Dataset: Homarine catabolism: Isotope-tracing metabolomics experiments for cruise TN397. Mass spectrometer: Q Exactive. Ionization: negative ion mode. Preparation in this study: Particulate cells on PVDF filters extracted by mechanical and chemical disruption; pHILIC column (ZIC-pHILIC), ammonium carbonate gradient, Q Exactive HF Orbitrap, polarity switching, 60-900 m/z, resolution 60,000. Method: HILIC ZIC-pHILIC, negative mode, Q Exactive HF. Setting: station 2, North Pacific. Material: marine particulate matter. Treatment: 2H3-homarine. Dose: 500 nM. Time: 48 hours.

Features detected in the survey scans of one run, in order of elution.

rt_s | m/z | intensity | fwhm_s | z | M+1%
445 | 119.0339 | 9.7e4 | 12 | - | -
445 | 222.9700 | 4.8e4 | 14 | - | -
446 | 61.0102 | 6.6e4 | 17 | - | -
447 | 130.0864 | 5.1e5 | 10 | - | -
448 | 61.0367 | 8.1e4 | 39 | - | -
448 | 68.0242 | 5.3e4 | 8 | - | -
450 | 161.0826 | 1.1e5 | 22 | - | -
450 | 336.0798 | 8.0e4 | 15 | - | -
450 | 283.1305 | 5.4e4 | 11 | - | -
450 | 199.1701 | 4.6e4 | 10 | - | -
450 | 94.0399 | 8.0e4 | 24 | - | -
450 | 115.0503 | 6.7e4 | 20 | - | -
450 | 84.0444 | 6.5e4 | 62 | - | -
450 | 61.0098 | 6.3e4 | 13 | - | -
450 | 150.0301 | 6.0e4 | 15 | - | -
450 | 129.0548 | 4.9e4 | 32 | - | -
451 | 117.0910 | 4.4e4 | 9 | - | -
452 | 203.0935 | 4.6e4 | 23 | - | -
453 | 61.0165 | 6.2e5 | 5 | - | -
453 | 61.0175 | 3.7e5 | 8 | - | -
453 | 162.0414 | 2.4e5 | 26 | - | -
453 | 74.9926 | 1.5e5 | 42 | - | -
453 | 248.7663 | 4.9e4 | 5 | - | -
454 | 213.0892 | 6.6e4 | 11 | - | -
455 | 90.0087 | 2.7e5 | 18 | - | -
455 | 61.0271 | 9.0e4 | 26 | - | -
455 | 201.0779 | 6.5e4 | 33 | - | -
455 | 115.0291 | 5.3e4 | 20 | - | -
455 | 196.0625 | 5.1e4 | 9 | - | -
455 | 126.0300 | 5.0e4 | 15 | - | -
455 | 239.1063 | 4.9e4 | 11 | - | -
455 | 108.0444 | 4.7e4 | 6 | - | -
455 | 205.0728 | 4.5e4 | 11 | - | -
457 | 156.0559 | 6.0e4 | 5 | - | -
458 | 119.0605 | 1.3e5 | 14 | - | -
458 | 155.0356 | 6.2e4 | 9 | - | -
458 | 211.0735 | 4.7e4 | 6 | - | -
459 | 129.0404 | 4.6e4 | 21 | - | -
459 | 146.0455 | 4.4e4 | 21 | - | -
460 | 76.9869 | 4.0e5 | 5 | - | -
460 | 302.0010 | 6.4e4 | 15 | - | -
460 | 235.9536 | 5.8e4 | 12 | - | -
460 | 112.0506 | 5.8e4 | 21 | - | -
461 | 151.0617 | 7.8e4 | 25 | - | -
461 | 61.0100 | 5.2e4 | 9 | - | -
461 | 155.0819 | 4.8e4 | 15 | - | -
461 | 93.0447 | 4.4e4 | 11 | - | -
462 | 179.0568 | 7.8e4 | 18 | - | -
462 | 337.9064 | 5.2e4 | 17 | - | -
463 | 172.9573 | 3.3e5 | 17 | - | -
463 | 177.0777 | 2.1e5 | 20 | - | -
463 | 200.0938 | 8.9e4 | 18 | - | -
463 | 149.0825 | 6.1e4 | 18 | - | -
463 | 178.0616 | 5.3e4 | 17 | - | -
463 | 61.0110 | 4.9e4 | 6 | - | -
463 | 228.0888 | 4.4e4 | 4 | - | -
464 | 137.0460 | 5.8e4 | 34 | - | -
465 | 170.9963 | 9.1e4 | 20 | - | -
466 | 154.9466 | 1.3e5 | 15 | - | -
466 | 117.0911 | 5.4e4 | 9 | - | -
466 | 189.0881 | 5.2e4 | 26 | - | -
467 | 168.0495 | 1.5e5 | 125 | - | -
467 | 203.0823 | 1.3e5 | 21 | - | -
467 | 180.0522 | 9.1e4 | 14 | - | -
467 | 100.0029 | 6.7e4 | 58 | - | -
467 | 94.0036 | 6.4e4 | 12 | - | -
467 | 126.0299 | 4.8e4 | 6 | - | -
472 | 210.0593 | 1.0e5 | 20 | - | -
472 | 93.0447 | 5.9e4 | 5 | - | -
473 | 93.0335 | 3.1e5 | 290 | - | -
474 | 93.0196 | 5.6e4 | 9 | - | -
474 | 68.0243 | 5.6e4 | 12 | - | -
474 | 210.0783 | 4.8e4 | 4 | - | -
475 | 82.9598 | 6.6e4 | 56 | - | -
475 | 305.6799 | 6.0e4 | 6 | - | -
476 | 101.0597 | 2.4e5 | 4 | - | -
476 | 96.9838 | 1.2e5 | 185 | - | -
479 | 303.6816 | 1.4e5 | 13 | - | -
479 | 208.1103 | 5.6e4 | 11 | - | -
479 | 61.0028 | 1.6e5 | 4 | - | -
480 | 215.0740 | 1.1e5 | 37 | - | -
482 | 61.1148 | 3.5e5 | 61 | - | -
482 | 102.0550 | 2.3e5 | 154 | - | -
482 | 61.0041 | 1.5e5 | 24 | - | -
484 | 195.9975 | 2.8e5 | 13 | - | -
484 | 197.9955 | 2.5e5 | 13 | - | -
484 | 277.9223 | 2.3e5 | 13 | - | -
485 | 107.0359 | 4.9e5 | 7 | - | -
485 | 275.9243 | 1.1e5 | 14 | - | -
486 | 214.0805 | 1.1e5 | 76 | - | -
487 | 136.0508 | 5.9e5 | 5 | - | -
487 | 171.0670 | 4.6e5 | 4 | - | -
487 | 147.0669 | 4.1e5 | 8 | - | -
487 | 66.0085 | 3.9e5 | 4 | - | -
487 | 135.0667 | 3.0e5 | 6 | - | -
487 | 175.0620 | 2.8e5 | 5 | - | -
487 | 80.9535 | 1.8e5 | 15 | - | -
487 | 78.9541 | 1.6e5 | 19 | - | -
487 | 139.0505 | 9.9e4 | 13 | - | -
487 | 61.9695 | 8.3e4 | 5 | - | -
487 | 146.0351 | 8.3e4 | 7 | - | -
488 | 80.8774 | 3.1e5 | 7 | - | -
488 | 178.8436 | 2.9e5 | 44 | - | -
488 | 78.8808 | 2.7e5 | 7 | - | -
488 | 80.9547 | 1.4e5 | 15 | - | -
488 | 63.9994 | 1.1e5 | 130 | - | -
488 | 93.0003 | 8.2e4 | 8 | - | -
488 | 77.9685 | 7.1e4 | 54 | - | -
488 | 248.7663 | 6.9e4 | 12 | - | -
488 | 211.9124 | 5.6e4 | 4 | - | -
488 | 78.9552 | 1.2e5 | 10 | - | -
489 | 180.8265 | 1.6e5 | 32 | - | -
489 | 176.9042 | 1.1e5 | 22 | - | -
489 | 138.0220 | 6.9e4 | 23 | - | -
489 | 120.0193 | 6.8e4 | 10 | - | -
490 | 266.0898 | 1.9e5 | 14 | - | -
490 | 290.0072 | 1.1e5 | 36 | - | -
490 | 253.8841 | 1.1e5 | 7 | - | -
490 | 129.0912 | 1.0e5 | 63 | - | -
490 | 255.8818 | 7.6e4 | 9 | - | -
490 | 305.6797 | 7.4e4 | 12 | - | -
491 | 267.0739 | 5.1e5 | 19 | 1 | 11
491 | 158.8442 | 1.2e5 | 9 | - | -
492 | 112.9982 | 1.8e5 | 16 | - | -
492 | 92.0324 | 1.1e5 | 16 | - | -
494 | 78.9308 | 1.2e5 | 29 | - | -
494 | 80.9296 | 1.2e5 | 19 | - | -
494 | 162.8403 | 1.0e5 | 14 | - | -
495 | 115.0754 | 3.4e5 | 160 | - | -
495 | 146.0715 | 2.5e5 | 6 | - | -
495 | 227.1052 | 1.0e5 | 8 | - | -
496 | 90.0087 | 6.3e5 | 4 | - | -
496 | 171.0670 | 6.1e5 | 4 | - | -
496 | 150.0665 | 5.9e5 | 4 | - | -
496 | 160.0622 | 5.8e5 | 4 | - | -
496 | 110.0349 | 5.6e5 | 4 | - | -
496 | 159.0670 | 5.4e5 | 5 | - | -
496 | 138.0664 | 5.3e5 | 4 | - | -
496 | 130.0401 | 5.2e5 | 4 | - | -
496 | 134.0714 | 4.9e5 | 6 | - | -
496 | 108.0193 | 4.4e5 | 4 | - | -
496 | 108.0557 | 4.3e5 | 6 | - | -
496 | 149.0461 | 3.7e5 | 6 | - | -
496 | 173.0827 | 3.5e5 | 10 | - | -
496 | 67.0290 | 3.4e5 | 4 | - | -
496 | 93.0083 | 3.4e5 | 4 | - | -
496 | 162.0667 | 3.3e5 | 5 | - | -
496 | 186.0781 | 3.3e5 | 4 | - | -
496 | 189.0777 | 3.2e5 | 8 | - | -
496 | 125.0347 | 3.0e5 | 6 | - | -
496 | 104.0243 | 3.0e5 | 6 | - | -
496 | 177.0776 | 3.0e5 | 5 | - | -
496 | 172.0623 | 3.0e5 | 8 | - | -
496 | 202.0732 | 3.0e5 | 8 | - | -
496 | 161.0461 | 2.8e5 | 5 | - | -
496 | 140.0456 | 2.7e5 | 6 | - | -
496 | 184.0625 | 2.6e5 | 8 | - | -
496 | 198.0782 | 2.6e5 | 11 | - | -
496 | 174.0780 | 2.2e5 | 5 | - | -
496 | 137.0348 | 2.2e5 | 5 | - | -
496 | 158.0464 | 2.1e5 | 7 | - | -
496 | 133.0398 | 2.1e5 | 5 | - | -
496 | 160.0508 | 2.0e5 | 7 | - | -
496 | 190.0729 | 2.0e5 | 5 | - | -
496 | 172.9574 | 1.9e5 | 7 | - | -
496 | 216.0891 | 1.9e5 | 6 | - | -
496 | 152.0457 | 1.9e5 | 3 | - | -
496 | 135.0555 | 1.9e5 | 7 | - | -
496 | 96.0080 | 1.9e5 | 13 | - | -
496 | 135.0303 | 1.7e5 | 9 | - | -
496 | 127.0503 | 1.7e5 | 4 | - | -
496 | 72.9919 | 1.6e5 | 8 | - | -
496 | 162.0778 | 1.5e5 | 6 | - | -
496 | 117.0195 | 1.4e5 | 7 | - | -
496 | 61.0271 | 1.3e5 | 19 | - | -
496 | 188.0933 | 1.1e5 | 15 | - | -
496 | 72.0080 | 1.0e5 | 20 | - | -
496 | 110.0237 | 1.0e5 | 14 | - | -
496 | 101.0346 | 1.0e5 | 16 | - | -
496 | 188.0573 | 9.8e4 | 8 | - | -
496 | 142.0402 | 8.0e4 | 10 | - | -
498 | 218.8960 | 1.3e5 | 20 | - | -
498 | 215.0740 | 9.7e4 | 43 | - | -
498 | 173.0925 | 8.9e4 | 21 | - | -
498 | 356.8760 | 7.1e4 | 9 | - | -
499 | 180.8416 | 3.2e5 | 39 | - | -
499 | 182.8245 | 3.1e5 | 28 | - | -
499 | 160.8423 | 2.3e5 | 7 | - | -
499 | 264.7369 | 1.1e5 | 20 | - | -
499 | 78.9050 | 1.1e5 | 31 | - | -
499 | 262.7388 | 1.0e5 | 23 | - | -
499 | 152.0016 | 6.5e4 | 15 | - | -
500 | 101.0597 | 2.7e5 | 31 | - | -
500 | 61.9982 | 1.7e5 | 27 | - | -
500 | 121.0285 | 1.5e5 | 68 | - | -
500 | 303.8869 | 1.4e5 | 27 | - | -
500 | 80.9021 | 1.1e5 | 28 | - | -
500 | 61.0360 | 1.4e5 | 30 | - | -
500 | 129.0548 | 7.2e4 | 13 | - | -
502 | 76.9869 | 5.8e5 | 4 | - | -
502 | 131.0354 | 5.8e5 | 6 | - | -
502 | 121.0509 | 5.6e5 | 5 | - | -
502 | 66.0085 | 5.0e5 | 4 | - | -
502 | 147.0668 | 2.7e5 | 9 | - | -
502 | 116.0244 | 2.0e5 | 16 | - | -
502 | 76.0029 | 1.6e5 | 29 | - | -
502 | 96.9106 | 1.5e5 | 6 | - | -
502 | 301.6836 | 1.3e5 | 20 | - | -
502 | 73.0158 | 1.1e5 | 8 | - | -
502 | 107.0371 | 9.2e4 | 29 | - | -
502 | 292.0050 | 7.6e4 | 33 | - | -
503 | 94.9127 | 1.0e5 | 24 | - | -
503 | 156.9969 | 1.6e5 | 11 | - | -
503 | 152.0458 | 7.8e4 | 5 | - | -
505 | 152.9951 | 2.7e5 | 12 | - | -
505 | 61.0044 | 1.3e5 | 20 | - | -
505 | 61.0101 | 7.4e4 | 10 | - | -
506 | 184.8224 | 1.6e5 | 35 | - | -
506 | 256.8793 | 8.2e4 | 17 | - | -
506 | 80.0106 | 5.5e4 | 10 | - | -
507 | 96.9763 | 4.7e5 | 121 | - | -
508 | 165.0186 | 5.3e4 | 8 | - | -
508 | 114.9352 | 4.6e4 | 7 | - | -
509 | 174.9062 | 1.5e5 | 17 | - | -
509 | 301.8889 | 1.3e5 | 22 | - | -
509 | 253.8838 | 1.0e5 | 14 | - | -
509 | 80.9024 | 7.6e4 | 9 | - | -
511 | 61.0367 | 6.8e4 | 13 | - | -
512 | 210.0592 | 9.7e4 | 30 | - | -
512 | 356.8759 | 6.7e4 | 14 | - | -
512 | 222.7647 | 4.4e4 | 14 | - | -
514 | 330.8619 | 9.0e4 | 29 | - | -
514 | 358.8738 | 6.0e4 | 10 | - | -
515 | 133.0398 | 6.2e5 | 5 | - | -
515 | 160.0510 | 6.1e5 | 5 | - | -
515 | 98.0236 | 5.8e5 | 4 | - | -
515 | 124.9904 | 5.7e5 | 4 | - | -
515 | 116.0244 | 5.7e5 | 4 | - | -
515 | 173.0463 | 5.5e5 | 6 | - | -
515 | 146.0352 | 5.4e5 | 6 | - | -
515 | 174.0779 | 5.2e5 | 6 | - | -
515 | 125.0347 | 5.1e5 | 4 | - | -
515 | 161.0826 | 5.0e5 | 5 | - | -
515 | 96.0556 | 4.9e5 | 4 | - | -
515 | 135.0555 | 4.9e5 | 4 | - | -
515 | 111.0189 | 4.4e5 | 4 | - | -
515 | 185.0829 | 4.4e5 | 7 | - | -
515 | 164.0458 | 4.4e5 | 6 | - | -
515 | 67.0290 | 4.4e5 | 4 | - | -
515 | 99.0189 | 4.3e5 | 6 | - | -
515 | 65.9974 | 4.3e5 | 5 | - | -
515 | 94.0400 | 4.0e5 | 5 | - | -
515 | 137.0347 | 3.8e5 | 4 | - | -
515 | 127.0503 | 3.7e5 | 7 | - | -
515 | 89.0134 | 3.7e5 | 4 | - | -
515 | 162.0778 | 3.7e5 | 5 | - | -
515 | 139.0505 | 3.7e5 | 6 | - | -
515 | 190.0729 | 3.6e5 | 6 | - | -
515 | 104.0244 | 3.6e5 | 6 | - | -
515 | 84.0192 | 3.5e5 | 4 | - | -
515 | 98.0349 | 3.4e5 | 6 | - | -
515 | 140.0456 | 3.4e5 | 7 | - | -
515 | 152.0458 | 3.3e5 | 6 | - | -
515 | 165.0776 | 3.2e5 | 5 | - | -
515 | 94.0287 | 3.0e5 | 4 | - | -
515 | 123.0190 | 2.9e5 | 4 | - | -
515 | 113.0346 | 2.8e5 | 4 | - | -
515 | 110.0237 | 2.7e5 | 5 | - | -
515 | 69.0082 | 2.7e5 | 5 | - | -
515 | 164.0823 | 2.7e5 | 5 | - | -
515 | 188.0936 | 2.7e5 | 6 | - | -
515 | 138.0300 | 2.6e5 | 6 | - | -
515 | 142.0402 | 2.6e5 | 6 | - | -
515 | 150.0301 | 2.5e5 | 7 | - | -
515 | 135.0302 | 2.4e5 | 7 | - | -
515 | 119.0350 | 2.3e5 | 5 | - | -
515 | 95.0604 | 2.3e5 | 4 | - | -
515 | 119.0604 | 2.0e5 | 4 | - | -
515 | 114.0186 | 1.9e5 | 5 | - | -
515 | 115.0502 | 1.8e5 | 6 | - | -
515 | 227.1050 | 1.8e5 | 6 | - | -
515 | 88.9869 | 1.4e5 | 3 | - | -
515 | 79.0290 | 1.3e5 | 5 | - | -
515 | 100.0030 | 1.1e5 | 9 | - | -
515 | 101.0345 | 1.0e5 | 12 | - | -
515 | 165.0410 | 9.7e4 | 7 | - | -
515 | 71.0127 | 9.3e4 | 57 | - | -
515 | 129.0297 | 9.0e4 | 6 | - | -
515 | 255.8817 | 1.0e5 | 18 | - | -
515 | 305.6796 | 8.5e4 | 17 | - | -
517 | 95.9791 | 6.0e5 | 294 | - | -
519 | 117.0910 | 4.7e4 | 12 | - | -
522 | 137.0460 | 7.0e4 | 46 | - | -
522 | 242.1040 | 4.8e4 | 8 | - | -
522 | 152.9950 | 4.5e4 | 6 | - | -
522 | 134.9596 | 4.4e4 | 16 | - | -
523 | 105.0183 | 9.0e4 | 18 | - | -
523 | 214.0807 | 8.8e4 | 15 | - | -
524 | 119.0241 | 2.1e5 | 5 | - | -
524 | 202.0730 | 1.4e5 | 5 | - | -
524 | 158.0465 | 1.2e5 | 6 | - | -
524 | 216.0889 | 1.0e5 | 9 | - | -
524 | 156.0559 | 9.6e4 | 5 | - | -
524 | 201.0777 | 8.9e4 | 9 | - | -
524 | 158.0352 | 8.5e4 | 7 | - | -
524 | 210.0782 | 7.6e4 | 11 | - | -
524 | 158.0715 | 7.4e4 | 5 | - | -
524 | 146.0545 | 7.3e4 | 22 | - | -
524 | 117.0187 | 6.9e4 | 18 | - | -
524 | 147.0303 | 6.2e4 | 10 | - | -
524 | 78.9657 | 6.0e4 | 49 | - | -
524 | 117.0448 | 5.9e4 | 6 | - | -
524 | 155.0355 | 5.8e4 | 5 | - | -
524 | 203.0933 | 5.7e4 | 7 | - | -
524 | 239.1061 | 5.4e4 | 7 | - | -
524 | 125.0711 | 5.2e4 | 8 | - | -
524 | 96.0444 | 4.6e4 | 10 | - | -
525 | 116.0707 | 3.1e5 | 27 | - | -
525 | 101.0597 | 2.3e5 | 59 | - | -
525 | 242.0784 | 1.5e5 | 13 | - | -
525 | 61.0042 | 8.9e4 | 14 | - | -
525 | 165.0187 | 6.6e4 | 23 | - | -
525 | 178.0365 | 4.8e4 | 14 | - | -
525 | 93.0003 | 4.8e4 | 23 | - | -
526 | 180.0521 | 1.5e5 | 9 | - | -
526 | 93.0193 | 4.8e4 | 24 | - | -
526 | 116.9275 | 1.2e5 | 43 | - | -
526 | 91.0389 | 5.8e4 | 29 | - | -
526 | 157.0114 | 5.6e4 | 16 | - | -
526 | 61.0103 | 4.8e4 | 11 | - | -
527 | 302.0072 | 7.8e4 | 7 | - | -
528 | 300.0093 | 6.9e4 | 19 | - | -
529 | 61.0174 | 6.1e5 | 5 | - | -
529 | 98.0349 | 7.2e4 | 33 | - | -
529 | 73.0157 | 7.0e4 | 51 | - | -
529 | 248.7663 | 5.8e4 | 20 | - | -
529 | 82.9598 | 4.9e4 | 24 | - | -
530 | 74.9927 | 2.5e5 | 54 | - | -
530 | 94.9307 | 5.3e4 | 9 | - | -
531 | 87.0188 | 8.2e4 | 30 | - | -
533 | 61.0007 | 4.8e5 | 29 | - | -
533 | 121.0397 | 1.5e5 | 39 | - | -
533 | 225.0892 | 9.4e4 | 24 | - | -
533 | 92.9268 | 8.6e4 | 5 | - | -
533 | 174.0667 | 8.0e4 | 24 | - | -
533 | 205.0729 | 6.7e4 | 27 | - | -
534 | 61.0272 | 8.4e4 | 13 | - | -
534 | 160.0972 | 7.8e4 | 12 | - | -
535 | 80.9640 | 6.0e5 | 4 | - | -
535 | 95.9750 | 7.7e4 | 67 | - | -
536 | 135.0667 | 1.8e5 | 12 | - | -
536 | 179.0569 | 1.1e5 | 12 | - | -
536 | 108.0386 | 9.9e4 | 14 | - | -
536 | 109.0509 | 8.6e4 | 9 | - | -
536 | 204.0886 | 6.3e4 | 21 | - | -
536 | 199.0734 | 5.8e4 | 19 | - | -
536 | 211.0735 | 5.7e4 | 11 | - | -
536 | 126.0664 | 5.5e4 | 12 | - | -
536 | 176.0573 | 5.4e4 | 7 | - | -
536 | 158.0717 | 5.4e4 | 14 | - | -
536 | 155.0356 | 5.0e4 | 12 | - | -
536 | 114.0550 | 4.5e4 | 13 | - | -
537 | 101.0233 | 9.6e4 | 38 | - | -
537 | 178.0616 | 6.8e4 | 11 | - | -
537 | 193.0727 | 6.0e4 | 25 | - | -
537 | 154.0614 | 5.6e4 | 23 | - | -
537 | 77.9685 | 6.4e4 | 46 | - | -
538 | 131.0354 | 4.9e5 | 17 | - | -
538 | 84.0192 | 1.6e5 | 28 | - | -
538 | 61.0044 | 8.0e4 | 34 | - | -
538 | 203.0933 | 5.7e4 | 24 | - | -
538 | 213.0893 | 5.2e4 | 16 | - | -
539 | 82.0399 | 6.1e5 | 12 | - | -
539 | 122.0350 | 4.1e5 | 34 | - | -
539 | 61.0270 | 8.3e4 | 25 | - | -
539 | 188.0574 | 6.5e4 | 10 | - | -
539 | 119.0350 | 4.7e4 | 23 | - | -
539 | 256.2365 | 4.7e4 | 48 | - | -
539 | 61.0104 | 4.7e4 | 11 | - | -
539 | 143.0354 | 4.4e4 | 13 | - | -
540 | 95.9791 | 5.0e5 | 42 | - | -
540 | 133.0146 | 8.5e4 | 10 | - | -
540 | 79.9562 | 5.9e4 | 34 | - | -
540 | 201.1130 | 5.4e4 | 8 | - | -
540 | 151.0505 | 4.6e4 | 28 | - | -
542 | 186.0183 | 6.8e4 | 9 | - | -
542 | 129.0548 | 5.0e4 | 46 | - | -
543 | 202.0732 | 1.2e5 | 4 | - | -
543 | 242.1041 | 4.8e4 | 20 | - | -
544 | 76.0028 | 1.3e5 | 8 | - | -
544 | 167.8360 | 7.1e4 | 31 | - | -
545 | 134.8937 | 4.7e5 | 67 | - | -
545 | 270.1118 | 7.7e4 | 14 | - | -
545 | 74.9607 | 5.2e4 | 34 | - | -
546 | 80.9640 | 5.8e5 | 40 | - | -
546 | 169.8333 | 8.7e4 | 24 | - | -
546 | 185.9490 | 5.4e4 | 43 | - | -
546 | 191.0569 | 5.4e4 | 13 | - | -
546 | 123.0667 | 5.2e4 | 34 | - | -
546 | 326.0073 | 4.5e4 | 6 | - | -
